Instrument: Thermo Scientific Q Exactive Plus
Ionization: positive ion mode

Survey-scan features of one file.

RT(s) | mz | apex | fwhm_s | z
327 | 185.1286 | 5.5e5 | 6 | -
328 | 223.1543 | 5.6e5 | 13 | 1
329 | 349.1834 | 1.0e6 | 5 | 1
329 | 89.0599 | 4.4e5 | 9 | -
330 | 149.0234 | 5.1e5 | 652 | 1
331 | 404.2493 | 1.4e6 | 9 | 1
331 | 264.1710 | 1.4e6 | 4 | 1
331 | 160.0759 | 1.0e6 | 4 | 1
331 | 407.2391 | 6.0e5 | 10 | 1
335 | 431.1451 | 1.1e6 | 4 | 1
335 | 212.0920 | 6.3e5 | 4 | 1
335 | 386.2387 | 3.3e6 | 3 | 1
335 | 263.1394 | 2.1e6 | 31 | -
335 | 341.1809 | 1.9e6 | 3 | 1
335 | 245.1863 | 1.8e6 | 4 | 1
335 | 315.2079 | 4.9e5 | 4 | 1
340 | 277.1187 | 9.0e5 | 4 | 1
341 | 312.2020 | 2.5e6 | 5 | 1
341 | 267.1442 | 2.2e6 | 5 | 1
341 | 270.1214 | 6.9e5 | 4 | -
342 | 158.0967 | 7.7e5 | 5 | 1
342 | 214.0864 | 4.3e5 | 4 | -
343 | 297.1912 | 1.8e6 | 5 | 1
343 | 342.2491 | 1.0e6 | 7 | 1
344 | 543.2669 | 4.3e5 | 3 | 2
350 | 430.2650 | 2.1e6 | 7 | 1
350 | 158.1178 | 1.2e6 | 5 | 1
350 | 367.1967 | 7.9e5 | 4 | 1
350 | 298.1500 | 1.6e6 | 3 | 1
350 | 193.1437 | 1.1e6 | 9 | 1
350 | 238.2016 | 8.6e5 | 6 | 1
350 | 326.1814 | 8.0e5 | 3 | 1
351 | 448.2756 | 1.1e6 | 9 | 1
351 | 250.1553 | 6.5e5 | 3 | 1
352 | 393.2096 | 1.0e6 | 3 | 1
354 | 215.1759 | 7.3e5 | 4 | 1
355 | 377.1460 | 2.8e6 | 3 | 1
355 | 88.0759 | 2.3e6 | 3 | -
356 | 357.1184 | 1.6e6 | 3 | -
356 | 177.0549 | 1.6e6 | 4 | 1
